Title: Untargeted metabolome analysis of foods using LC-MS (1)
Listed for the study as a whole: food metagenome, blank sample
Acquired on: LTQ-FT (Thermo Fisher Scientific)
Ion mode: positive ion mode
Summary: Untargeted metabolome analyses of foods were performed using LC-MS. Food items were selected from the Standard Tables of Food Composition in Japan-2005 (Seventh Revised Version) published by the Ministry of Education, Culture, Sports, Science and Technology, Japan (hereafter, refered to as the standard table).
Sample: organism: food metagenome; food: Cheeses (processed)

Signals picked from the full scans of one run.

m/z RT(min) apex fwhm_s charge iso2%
1114.781 49.28 4.5e5 16 - -
1249.686 49.28 4.0e5 16 1 -
1442.886 49.28 3.8e5 12 - -
1050.381 49.28 3.3e5 19 - -
1187.534 49.28 3.2e5 18 - -
1049.743 49.28 3.1e5 12 - -
1154.517 49.28 3.0e5 18 - -
1068.881 49.28 2.3e5 26 - -
1283.240 49.31 1.5e6 18 - -
1283.018 49.31 1.1e6 18 1 -
1155.419 49.31 1.0e6 10 - -
1443.888 49.31 9.9e5 14 - -
1332.885 49.31 6.7e5 12 1 -
1049.835 49.31 5.6e5 20 - -
1050.473 49.31 4.8e5 14 - -
1020.800 49.31 4.4e5 16 2 -
1114.981 49.31 3.9e5 18 - -
1181.611 49.31 3.8e5 20 - -
1021.551 49.31 3.3e5 14 - -
999.292 49.31 2.6e5 18 2 -
999.041 49.31 2.5e5 16 2 -
1159.099 49.31 2.4e5 20 2 -
1443.265 49.34 1.1e6 18 2 -
1333.286 49.34 1.1e6 12 1 -
1333.087 49.34 8.8e5 14 - -
1283.575 49.34 7.6e5 18 - -
1114.380 49.34 5.4e5 18 - -
1282.793 49.34 3.5e5 14 3 -
1180.857 49.34 3.2e5 18 2 -
1332.684 49.34 3.0e5 14 - -
1114.179 49.34 2.8e5 14 1 -
552.450 49.34 2.5e5 22 - -
1110.907 49.34 2.4e5 12 3 -
1333.487 49.37 6.7e5 16 - -
1114.580 49.37 6.4e5 18 - -
1333.688 49.37 5.0e5 14 - -
1283.686 49.37 4.8e5 20 - -
820.920 49.37 4.7e5 15 2 -
1004.586 49.37 4.3e5 16 2 -
613.820 49.37 3.9e5 35 - -
789.189 49.37 2.9e5 61 - -
1067.745 49.37 2.5e5 9 - -
1159.350 49.37 2.5e5 18 2 -
1283.910 49.37 2.5e5 9 - -
1181.108 49.40 5.5e5 18 - -
900.834 49.40 5.0e5 17 - -
1221.039 49.40 4.8e5 15 - -
1174.121 49.40 4.5e5 20 - -
613.838 49.40 3.8e5 16 - -
901.167 49.40 3.8e5 18 3 -
1085.703 49.40 2.9e5 15 - -
1085.816 49.40 2.9e5 11 - -
1220.790 49.40 2.8e5 7 2 -
1086.036 49.40 2.4e5 15 - -
1395.469 49.43 4.1e5 13 - -
1395.330 49.43 3.6e5 20 - -
1067.562 49.43 3.6e5 22 - -
1395.616 49.43 3.3e5 13 - -
1220.915 49.43 2.8e5 17 2 -
1085.259 49.43 2.4e5 11 3 -
1395.760 49.43 2.3e5 24 - -
1477.272 49.46 7.1e5 13 2 -
1467.522 49.46 4.9e5 20 - -
837.800 49.46 4.3e5 17 3 -
929.509 49.46 4.2e5 17 3 -
1085.368 49.46 3.0e5 15 - -
1173.920 49.46 2.7e5 26 - -
1256.199 49.46 2.7e5 17 2 -
919.835 49.46 2.6e5 9 3 -
1182.019 49.49 6.4e5 13 1 -
1182.421 49.49 6.0e5 15 - -
985.185 49.49 5.0e5 15 3 -
1085.480 49.49 3.5e5 20 - -
1112.797 49.52 1.3e6 11 1 -
927.498 49.52 1.1e6 15 3 -
1182.221 49.52 7.5e5 13 - -
981.032 49.52 7.3e5 18 2 -
1182.619 49.52 5.3e5 13 - -
1477.021 49.52 5.0e5 13 2 -
1174.222 49.52 4.1e5 24 - -
1181.819 49.52 4.0e5 15 1 -
795.429 49.52 3.9e5 13 - -
795.285 49.52 3.9e5 15 - -
1467.273 49.52 3.6e5 13 - -
1467.772 49.52 3.2e5 18 - -
613.807 49.52 2.9e5 15 - -
795.572 49.52 2.8e5 13 - -
844.729 49.52 2.6e5 15 - -
795.139 49.52 2.4e5 8 - -
1390.996 49.56 1.5e6 13 2 -
927.665 49.56 1.3e6 15 3 -
1390.747 49.56 9.4e5 13 2 -
982.034 49.56 4.6e5 18 - -
1184.631 49.56 4.1e5 13 2 -
1304.356 49.56 4.1e5 13 - -
1112.597 49.56 3.8e5 10 - -
1184.883 49.56 3.3e5 13 2 -
1467.397 49.56 3.3e5 18 2 -
1174.421 49.56 3.2e5 13 - -
1304.689 49.56 2.9e5 18 - -
1395.194 49.56 2.8e5 20 - -
985.019 49.56 2.6e5 17 3 -
927.331 49.56 2.5e5 15 - -
1443.652 49.59 3.6e5 13 - -
1390.496 49.59 3.5e5 13 - -
1004.547 49.59 3.2e5 13 1 -
1468.024 49.59 2.4e5 15 - -
808.791 49.62 8.5e5 17 3 -
1174.021 49.62 2.7e5 22 2 -
899.995 49.65 7.9e5 17 2 -
658.891 49.65 7.3e5 15 2 -
1212.683 49.65 7.0e5 17 2 -
1499.138 49.68 1.3e6 24 - -
891.439 49.68 1.2e6 15 2 -
594.656 49.68 7.5e5 17 3 -
1125.357 49.68 6.2e5 18 - -
891.407 49.68 3.2e5 15 2 -
1043.585 49.68 3.1e5 17 2 -
1071.262 49.68 3.0e5 8 3 -
1189.137 49.68 2.9e5 19 2 -
690.516 49.68 2.9e5 10 - -
599.348 49.68 2.7e5 17 2 -
899.686 49.71 7.4e5 15 - -
1497.802 49.71 6.4e5 24 3 -
1197.692 49.71 3.8e5 15 1 -
1124.539 49.71 3.5e5 20 - -
1007.537 49.71 2.4e5 15 - -
899.084 49.71 2.4e5 15 - -
1342.714 49.71 2.3e5 11 - -
899.485 49.74 8.5e5 15 1 -
899.886 49.74 6.5e5 15 - -
1124.038 49.74 6.4e5 17 - -
899.285 49.74 6.4e5 13 1 -
900.087 49.74 3.2e5 13 - -
596.993 49.74 2.6e5 8 - -
894.988 49.78 5.3e5 15 2 -
1307.706 49.81 2.3e5 18 3 -
1499.806 49.84 3.5e5 24 - -
911.478 49.84 3.3e5 12 2 -
942.258 49.86 1.4e6 14 1 -
942.008 49.86 1.2e6 16 2 -
1255.342 49.86 1.1e6 10 3 -
942.760 49.86 6.6e5 18 - -
1253.888 49.86 2.4e5 12 2 -
941.757 49.89 6.7e5 12 - -
613.797 49.89 4.5e5 34 - -
981.280 49.89 2.6e5 20 - -
906.500 49.89 2.6e5 14 - -
1054.020 49.92 5.3e5 14 2 -
1406.168 49.92 3.0e5 9 - -
1405.500 49.92 2.2e5 9 1 -
1027.557 49.95 2.9e5 19 2 -
703.036 49.95 2.8e5 12 3 -
1028.308 49.95 2.7e5 19 - -
1298.956 49.98 1.3e6 11 - -
1298.204 49.98 7.8e5 14 2 -
1432.440 49.98 6.9e5 16 - -
1039.566 49.98 5.9e5 12 - -
1027.808 49.98 5.1e5 16 - -
1297.953 49.98 4.1e5 12 - -
613.818 49.98 4.0e5 18 - -
840.957 49.98 2.7e5 9 2 -
1038.559 49.98 2.7e5 9 - -
1154.607 49.98 2.6e5 23 - -
1074.081 50.01 1.1e6 12 2 -
1039.165 50.01 8.7e5 14 - -
865.802 50.01 6.2e5 11 3 -
1493.585 50.01 4.2e5 11 2 -
1154.406 50.01 3.0e5 12 - -
1038.964 50.04 1.0e6 12 1 -
1038.762 50.04 8.5e5 11 1 -
1039.364 50.04 8.4e5 14 - -
1074.832 50.04 8.0e5 11 - -
1073.830 50.04 5.1e5 14 - -
394.589 50.04 2.5e5 56 - -
1022.576 50.04 2.3e5 7 3 -
865.970 50.07 7.8e5 16 3 -
1298.923 50.07 5.9e5 5 - -
1432.774 50.07 3.5e5 16 - -
1039.143 50.07 3.3e5 12 - -
481.132 50.07 3.0e5 54 - -
1299.424 50.07 2.8e5 9 - -
1030.569 50.10 8.4e5 25 2 -
773.419 50.10 7.1e5 18 1 -
971.282 50.10 5.6e5 16 - -
1294.677 50.10 4.5e5 20 - -
1295.011 50.10 4.4e5 14 - -
1105.170 50.10 2.8e5 9 - -
1038.745 50.10 2.8e5 12 - -
619.364 50.10 2.8e5 16 2 -
966.434 50.10 2.5e5 18 1 -
1294.041 50.10 2.4e5 30 3 -
774.022 50.13 1.4e6 14 - -
774.221 50.13 1.2e6 12 - -
690.533 50.13 4.8e5 19 - -
552.428 50.13 2.9e5 18 - -
946.670 50.13 2.8e5 16 3 -
971.031 50.13 2.7e5 21 2 -
1142.511 50.13 2.6e5 18 1 -
967.477 50.16 6.4e5 19 - -
1420.004 50.16 4.0e5 23 - -
562.070 50.16 3.9e5 23 - -
1291.039 50.16 3.1e5 21 - -
980.253 50.16 2.3e5 25 - -
424.942 50.16 2.3e5 41 - -
1136.007 50.19 5.6e5 14 1 -
1419.754 50.19 5.0e5 21 2 -
690.517 50.19 4.5e5 37 - -
745.214 50.19 4.0e5 10 - -
789.160 50.19 3.1e5 32 - -
745.817 50.19 2.8e5 7 - -
1295.381 50.19 2.8e5 30 - -
1380.989 50.19 2.6e5 35 - -
1049.828 50.19 2.3e5 14 - -
946.838 50.22 5.2e5 16 3 -
745.416 50.22 4.9e5 10 - -
1136.407 50.22 4.4e5 10 - -
1136.208 50.22 4.3e5 18 - -
1240.985 50.22 3.9e5 12 - -
1135.806 50.22 3.5e5 10 1 -
976.761 50.22 3.2e5 9 - -
931.976 50.22 2.7e5 11 - -
613.791 50.25 3.8e5 19 - -
980.755 50.25 3.4e5 14 - -
1419.504 50.25 3.1e5 16 1 -
980.505 50.25 3.1e5 21 - -
1136.608 50.25 3.0e5 18 - -
658.379 50.27 5.9e5 19 3 -
1295.046 50.27 5.3e5 30 - -
1295.347 50.27 2.6e5 21 - -
986.564 50.30 1.1e6 19 2 -
1294.711 50.30 6.6e5 30 - -
1399.102 50.33 8.1e5 11 1 -
1399.303 50.33 7.4e5 12 - -
1398.901 50.33 6.1e5 9 1 -
752.944 50.33 3.2e5 21 2 -
1009.552 50.33 2.3e5 14 - -
1399.501 50.37 8.0e5 9 - -
1399.705 50.37 6.2e5 11 - -
658.044 50.37 5.8e5 19 1 -
658.714 50.37 4.1e5 9 - -
1031.311 50.37 3.3e5 15 2 -
1398.700 50.37 2.9e5 12 - -
1163.379 50.37 2.3e5 14 - -
1354.750 50.40 8.1e5 14 - -
1356.752 50.40 2.9e5 7 - -
1346.756 50.40 2.9e5 23 - -
1124.354 50.40 2.5e5 14 2 -
1163.129 50.40 2.5e5 10 2 -
1077.583 50.42 8.6e5 14 2 -
607.804 50.42 4.6e5 14 2 -
1077.334 50.42 3.7e5 10 - -
1436.109 50.42 2.5e5 14 3 -
679.376 50.42 2.3e5 16 - -
1407.433 50.42 2.2e5 14 1 47
1077.835 50.45 1.1e6 12 1 -
1078.336 50.45 6.6e5 12 - -
1055.827 50.45 4.0e5 14 2 -
1214.604 50.45 3.6e5 14 1 28
688.710 50.48 5.0e5 14 3 -
1056.077 50.48 3.9e5 12 - -
1468.806 50.50 3.4e5 10 1 43
1050.295 50.53 3.8e5 12 2 -
1050.043 50.53 3.7e5 12 2 -
690.498 50.53 3.4e5 10 - -
613.778 50.53 3.3e5 14 - -
1384.008 50.56 7.2e5 9 2 -
1400.056 50.56 4.7e5 11 1 -
1399.720 50.56 4.4e5 11 1 -
1347.157 50.56 3.9e5 19 - -
1400.390 50.56 3.8e5 12 - -
1347.357 50.56 2.7e5 19 - -
883.005 50.59 5.2e5 19 - -
1383.759 50.59 5.2e5 11 2 -
785.442 50.59 3.2e5 20 - -
1021.309 50.59 2.7e5 28 - -
1007.555 50.59 2.6e5 9 3 -
1360.748 50.59 2.5e5 24 3 -
1363.002 50.59 2.4e5 7 - -
1107.207 50.59 2.2e5 11 1 -
813.845 50.62 1.4e6 17 - -
1017.000 50.62 1.0e6 20 1 -
776.896 50.62 5.1e5 16 2 -
1017.501 50.62 5.1e5 19 - -
613.796 50.62 3.8e5 9 - -
1016.959 50.62 3.8e5 22 - -
1016.706 50.62 3.5e5 20 2 -
1405.266 50.62 3.2e5 13 - -
1362.503 50.62 3.1e5 9 - -
813.644 50.65 1.2e6 13 1 -
814.046 50.65 1.0e6 17 - -
814.245 50.65 9.6e5 11 - -
796.035 50.65 6.4e5 5 1 -
814.447 50.65 4.6e5 15 - -
613.810 50.65 3.6e5 17 - -
690.533 50.65 3.4e5 19 - -
1124.107 50.65 2.9e5 22 - -
1045.074 50.65 2.3e5 15 2 -
552.434 50.65 2.3e5 20 - -
796.238 50.68 1.2e6 15 1 -
1016.749 50.68 9.3e5 20 2 -
994.776 50.68 7.1e5 15 - -
882.504 50.68 6.2e5 19 1 -
995.495 50.68 5.0e5 19 - -
613.821 50.68 4.3e5 9 - -
813.443 50.68 3.8e5 15 - -
1354.970 50.68 3.6e5 19 3 -
789.187 50.68 3.3e5 7 - -
1326.023 50.68 3.0e5 28 - -
785.944 50.68 2.9e5 18 - -
1030.535 50.68 2.8e5 24 - -
1405.008 50.68 2.7e5 13 - -
1021.059 50.68 2.4e5 29 1 -
796.639 50.71 1.2e6 15 - -
796.839 50.71 9.0e5 15 - -
995.245 50.71 5.0e5 19 - -
690.545 50.71 4.2e5 7 - -
1332.407 50.71 3.6e5 24 1 -
1109.572 50.71 3.4e5 15 1 22
1332.072 50.71 3.4e5 20 1 -
1326.300 50.71 3.2e5 22 3 -
999.553 50.71 3.1e5 11 - -
1362.053 50.71 3.0e5 15 - -
778.931 50.71 2.6e5 16 - -
995.747 50.74 2.7e5 17 - -
789.171 50.74 2.4e5 13 - -
1340.902 50.74 2.2e5 13 2 -
1326.358 50.78 8.1e5 26 - -
994.994 50.78 4.7e5 20 - -
814.245 50.78 4.2e5 8 - -
1006.049 50.78 3.6e5 15 - -
690.520 50.78 3.6e5 12 - -
1332.741 50.78 3.3e5 22 - -
555.288 50.78 2.4e5 17 - -
1021.562 50.81 3.0e5 20 - -
1327.695 50.84 2.7e5 19 - -
484.795 50.90 1.1e6 15 2 -
887.482 50.90 2.3e5 13 2 -
1005.797 50.90 2.2e5 15 2 -
754.085 50.93 6.8e5 20 3 -
1130.626 50.96 1.1e6 15 2 -
725.075 50.96 7.7e5 20 3 -
1326.210 51.00 7.1e5 16 1 -
1326.455 51.00 6.3e5 15 - -
1061.168 51.00 4.9e5 16 1 -
1325.962 51.00 4.0e5 14 2 -
1095.621 51.00 3.5e5 20 2 -
1061.769 51.00 3.3e5 14 - -
1060.968 51.00 2.6e5 16 1 -
884.473 51.00 2.3e5 12 3 -
990.336 51.03 7.2e5 18 - -
990.537 51.03 6.5e5 16 - -
1289.360 51.03 5.0e5 18 1 -
1289.026 51.03 5.0e5 16 1 -
1289.695 51.03 5.0e5 14 - -
1061.368 51.03 4.6e5 16 - -
990.737 51.03 4.3e5 16 - -
967.020 51.03 3.8e5 18 2 -
1061.569 51.03 3.6e5 16 - -
753.347 51.03 3.5e5 18 1 -
825.446 51.03 2.2e5 14 2 -
990.136 51.07 4.9e5 12 1 -
967.271 51.07 4.0e5 16 2 -
1204.630 51.07 3.4e5 16 - -
990.938 51.07 3.2e5 20 - -
1325.929 51.07 2.7e5 16 - -
1237.670 51.10 1.4e6 16 2 -
1237.419 51.10 7.8e5 18 2 -
1204.430 51.10 4.7e5 14 - -
1118.101 51.10 4.6e5 20 1 -
1204.228 51.10 4.1e5 14 1 -
1237.170 51.10 3.4e5 14 - -
1117.850 51.10 3.3e5 20 2 -
1204.831 51.10 2.9e5 16 - -
1204.029 51.10 2.3e5 14 1 -
1118.602 51.14 3.0e5 16 - -
613.788 51.14 2.6e5 16 2 -
995.880 51.17 3.8e5 14 3 -
1056.575 51.20 1.4e6 17 1 -
1056.325 51.20 1.1e6 17 2 -
1057.077 51.20 7.2e5 17 - -
922.042 51.27 2.7e5 17 2 -
1056.076 51.33 5.7e5 19 - -
706.369 51.46 3.6e5 14 2 -
1017.553 51.46 2.5e5 16 - -
1371.158 51.48 2.4e5 12 2 -
1379.774 51.50 2.2e5 13 2 -
914.761 51.53 3.1e5 13 - -
1121.085 51.56 4.3e5 28 2 -
1120.835 51.59 4.2e5 19 1 -
1109.575 51.59 4.0e5 13 1 24
1120.604 51.59 3.0e5 34 - -
1052.597 51.61 1.4e6 14 1 21
526.763 51.61 1.4e6 16 2 -
1053.053 51.61 7.6e5 12 1 -
526.750 51.61 6.7e5 18 2 -
690.542 51.61 5.1e5 14 - -
562.950 51.61 4.3e5 29 - -
517.715 51.61 3.6e5 31 - -
789.184 51.61 3.6e5 15 - -
